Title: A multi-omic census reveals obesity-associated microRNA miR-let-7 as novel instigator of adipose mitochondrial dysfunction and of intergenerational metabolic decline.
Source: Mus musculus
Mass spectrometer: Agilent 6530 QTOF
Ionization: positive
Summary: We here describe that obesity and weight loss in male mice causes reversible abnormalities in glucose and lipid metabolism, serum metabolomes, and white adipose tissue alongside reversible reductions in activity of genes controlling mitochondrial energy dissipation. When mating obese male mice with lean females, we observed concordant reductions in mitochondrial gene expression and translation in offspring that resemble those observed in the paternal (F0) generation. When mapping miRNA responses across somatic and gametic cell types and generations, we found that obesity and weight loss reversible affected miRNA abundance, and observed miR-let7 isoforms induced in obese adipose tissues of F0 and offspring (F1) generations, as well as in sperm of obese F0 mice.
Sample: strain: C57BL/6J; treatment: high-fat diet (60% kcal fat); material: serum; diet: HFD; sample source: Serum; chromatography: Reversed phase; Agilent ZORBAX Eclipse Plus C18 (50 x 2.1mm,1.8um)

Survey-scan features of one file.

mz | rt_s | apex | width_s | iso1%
290.142 | 305 | 6.9e2 | 2 | -
137.131 | 306 | 1.4e3 | 3 | -
970.795 | 306 | 2.4e3 | 2 | -
956.133 | 306 | 7.5e2 | 2 | -
970.701 | 307 | 2.4e3 | 3 | -
968.797 | 308 | 3.6e3 | 2 | -
969.243 | 308 | 8.8e2 | 3 | -
537.125 | 309 | 1.7e3 | 4 | 26
1009.361 | 309 | 1.4e3 | 3 | 61
500.229 | 309 | 1.1e3 | 2 | -
537.118 | 310 | 2.2e3 | 3 | 19
1009.350 | 310 | 1.4e3 | 2 | 62
543.135 | 310 | 1.1e3 | 3 | -
440.179 | 310 | 1.8e3 | 2 | -
185.114 | 311 | 1.4e3 | 3 | -
957.752 | 311 | 9.0e2 | 2 | -
107.071 | 311 | 8.9e2 | 2 | -
163.132 | 311 | 2.9e3 | 2 | -
581.144 | 312 | 2.7e3 | 3 | 33
587.163 | 312 | 2.3e3 | 3 | 29
114.067 | 312 | 7.0e2 | 4 | -
536.764 | 312 | 3.2e3 | 2 | 48
537.262 | 312 | 2.6e3 | 1 | 37
124.999 | 312 | 1.2e3 | 7 | -
291.074 | 312 | 9.4e2 | 3 | -
586.297 | 314 | 1.1e3 | 1 | -
596.235 | 314 | 1.5e3 | 3 | -
631.189 | 315 | 3.3e3 | 3 | 40
617.222 | 315 | 1.8e3 | 2 | -
625.172 | 315 | 1.8e3 | 3 | -
143.034 | 316 | 1.3e3 | 9 | -
675.219 | 316 | 2.0e3 | 3 | -
675.213 | 317 | 1.9e3 | 2 | 46
618.286 | 317 | 1.3e3 | 2 | -
151.096 | 317 | 1.2e3 | 2 | -
669.195 | 317 | 1.1e3 | 2 | -
550.215 | 317 | 1.0e3 | 3 | -
395.152 | 317 | 1.0e3 | 4 | -
1005.745 | 317 | 9.3e2 | 2 | 83
1000.252 | 318 | 3.1e3 | 2 | -
1000.004 | 318 | 2.9e3 | 2 | 84
1000.760 | 318 | 1.7e3 | 2 | -
999.745 | 318 | 1.2e3 | 2 | -
697.259 | 319 | 3.9e3 | 3 | 33
719.239 | 319 | 9.4e2 | 2 | -
308.151 | 319 | 8.1e2 | 2 | -
330.132 | 319 | 7.0e2 | 3 | -
741.287 | 320 | 2.1e3 | 2 | -
417.131 | 321 | 7.6e2 | 3 | -
185.116 | 321 | 7.7e2 | 3 | -
183.100 | 322 | 3.9e3 | 2 | -
382.700 | 322 | 1.8e3 | 4 | -
385.171 | 322 | 1.0e3 | 4 | -
165.092 | 322 | 9.7e2 | 2 | -
785.313 | 322 | 9.5e2 | 2 | -
205.085 | 322 | 2.7e3 | 2 | -
246.243 | 322 | 2.5e3 | 2 | -
182.984 | 322 | 9.9e2 | 8 | -
89.059 | 322 | 9.1e2 | 2 | -
808.413 | 323 | 2.2e3 | 2 | 45
122.054 | 323 | 2.1e3 | 11 | -
404.711 | 323 | 2.1e3 | 2 | 60
813.364 | 323 | 1.7e3 | 3 | 56
461.153 | 323 | 1.1e3 | 4 | -
808.405 | 323 | 1.9e3 | 3 | 50
200.127 | 323 | 1.7e3 | 3 | -
116.070 | 323 | 1.2e3 | 3 | -
134.078 | 323 | 7.6e2 | 3 | -
346.126 | 324 | 1.8e3 | 3 | -
158.002 | 324 | 1.3e3 | 14 | -
251.093 | 324 | 1.0e3 | 2 | -
572.253 | 324 | 8.7e2 | 4 | -
426.725 | 324 | 1.1e3 | 2 | -
252.156 | 325 | 2.6e3 | 2 | -
230.173 | 325 | 1.7e3 | 2 | -
616.274 | 325 | 6.7e2 | 3 | -
102.127 | 325 | 6.8e2 | 9 | -
143.033 | 325 | 1.5e3 | 13 | -
122.058 | 326 | 2.1e3 | 3 | -
209.119 | 326 | 1.2e3 | 1 | -
133.086 | 326 | 2.9e3 | 2 | -
89.060 | 326 | 1.7e3 | 2 | -
183.100 | 326 | 8.1e2 | 2 | -
77.038 | 327 | 2.6e3 | 2 | -
139.074 | 327 | 1.0e3 | 2 | -
158.002 | 327 | 9.1e2 | 15 | -
272.182 | 327 | 7.3e2 | 2 | -
588.274 | 327 | 7.0e2 | 3 | -
274.183 | 328 | 1.1e3 | 2 | -
505.181 | 328 | 9.5e2 | 3 | -
358.125 | 328 | 7.1e2 | 2 | -
417.128 | 328 | 6.9e2 | 2 | -
844.422 | 328 | 1.5e3 | 2 | 78
253.045 | 328 | 1.4e3 | 2 | -
461.152 | 328 | 1.1e3 | 1 | -
304.028 | 329 | 1.9e3 | 2 | -
585.272 | 329 | 1.1e3 | 1 | -
345.050 | 329 | 1.1e3 | 2 | -
793.338 | 329 | 1.4e3 | 1 | 40
533.324 | 329 | 7.2e2 | 2 | -
538.277 | 329 | 7.2e2 | 2 | -
77.039 | 329 | 3.7e3 | 6 | -
121.139 | 330 | 2.1e3 | 6 | -
103.053 | 330 | 7.9e2 | 6 | -
130.048 | 330 | 9.6e2 | 3 | -
291.183 | 330 | 7.1e2 | 2 | -
89.508 | 330 | 1.2e3 | 3 | -
202.143 | 331 | 2.2e3 | 2 | -
258.134 | 331 | 3.9e3 | 2 | 18
263.089 | 331 | 3.6e3 | 2 | -
122.057 | 331 | 2.4e3 | 2 | -
205.086 | 331 | 1.7e3 | 2 | -
159.078 | 331 | 7.1e2 | 1 | -
177.096 | 331 | 2.1e3 | 2 | -
133.086 | 332 | 2.2e3 | 7 | -
147.080 | 332 | 1.3e3 | 7 | -
105.044 | 332 | 8.5e2 | 8 | -
185.054 | 332 | 8.4e2 | 2 | -
93.071 | 332 | 7.5e2 | 10 | -
943.993 | 332 | 7.1e2 | 8 | -
122.058 | 332 | 2.1e3 | 4 | -
207.066 | 333 | 1.3e3 | 2 | -
200.237 | 333 | 1.4e3 | 1 | -
89.506 | 333 | 7.6e2 | 1 | -
221.082 | 334 | 3.4e3 | 2 | -
89.060 | 334 | 1.6e3 | 4 | -
624.244 | 334 | 1.2e3 | 1 | -
285.133 | 334 | 1.1e3 | 2 | -
667.272 | 334 | 8.4e2 | 1 | -
209.115 | 335 | 1.8e3 | 2 | -
346.188 | 335 | 4.1e3 | 3 | -
346.185 | 335 | 4.0e3 | 3 | 20
329.160 | 335 | 7.3e2 | 2 | -
390.214 | 337 | 4.2e3 | 2 | 29
395.166 | 337 | 3.4e3 | 3 | -
573.266 | 337 | 2.5e3 | 2 | -
535.310 | 337 | 2.1e3 | 2 | -
601.319 | 338 | 3.3e3 | 2 | 31
358.125 | 338 | 3.7e3 | 3 | 21
434.237 | 338 | 3.3e3 | 2 | 27
249.110 | 338 | 1.2e3 | 4 | -
483.208 | 338 | 1.0e3 | 6 | -
374.100 | 338 | 8.4e2 | 1 | -
267.181 | 338 | 7.4e2 | 2 | -
101.077 | 338 | 7.3e2 | 3 | -
478.266 | 338 | 2.1e3 | 2 | -
645.347 | 338 | 8.9e2 | 2 | -
479.261 | 338 | 8.4e2 | 2 | -
522.287 | 339 | 1.4e3 | 3 | -
527.228 | 339 | 8.1e2 | 4 | -
419.311 | 339 | 7.6e2 | 3 | -
235.099 | 339 | 1.6e3 | 2 | -
367.174 | 339 | 1.6e3 | 4 | -
109.100 | 340 | 9.7e2 | 2 | -
191.104 | 340 | 2.3e3 | 3 | -
169.121 | 340 | 2.3e3 | 1 | -
151.110 | 340 | 9.3e2 | 3 | -
451.196 | 340 | 8.1e2 | 2 | -
130.049 | 341 | 2.2e3 | 2 | -
121.139 | 341 | 1.7e3 | 7 | -
571.251 | 341 | 7.0e2 | 9 | -
527.221 | 341 | 7.5e2 | 6 | -
441.296 | 341 | 6.8e2 | 6 | -
314.304 | 341 | 1.5e3 | 1 | -
149.022 | 342 | 1.2e3 | 2 | -
209.084 | 342 | 8.7e2 | 2 | -
483.198 | 342 | 7.4e2 | 3 | -
230.248 | 343 | 3.9e3 | 2 | 16
373.275 | 343 | 1.5e3 | 2 | -
277.144 | 343 | 1.0e3 | 8 | -
147.076 | 344 | 1.1e3 | 3 | -
439.175 | 344 | 7.1e2 | 3 | -
456.331 | 344 | 1.1e3 | 2 | -
224.127 | 344 | 1.0e3 | 2 | -
151.111 | 344 | 7.3e2 | 4 | -
441.290 | 344 | 8.3e2 | 2 | -
421.255 | 344 | 7.2e2 | 5 | -
89.507 | 345 | 1.7e3 | 23 | -
158.002 | 345 | 9.2e2 | 9 | -
381.193 | 345 | 9.9e2 | 4 | -
328.318 | 346 | 9.9e2 | 2 | -
302.212 | 346 | 7.8e2 | 1 | -
185.118 | 346 | 7.3e2 | 5 | -
432.224 | 346 | 1.1e3 | 2 | -
141.958 | 347 | 2.9e3 | 41 | -
167.012 | 347 | 6.9e2 | 2 | -
136.048 | 347 | 9.8e2 | 3 | -
320.186 | 347 | 2.7e3 | 4 | -
293.138 | 348 | 1.1e3 | 3 | -
342.169 | 348 | 8.5e2 | 5 | -
121.170 | 348 | 9.6e2 | 18 | -
97.968 | 348 | 7.5e2 | 6 | -
200.238 | 348 | 1.9e3 | 3 | -
442.328 | 350 | 1.1e3 | 5 | -
223.169 | 350 | 1.0e3 | 2 | -
213.150 | 350 | 8.4e2 | 3 | -
943.992 | 350 | 1.1e3 | 22 | -
263.126 | 350 | 8.9e2 | 6 | -
158.962 | 350 | 8.8e2 | 20 | -
272.258 | 351 | 2.1e3 | 4 | -
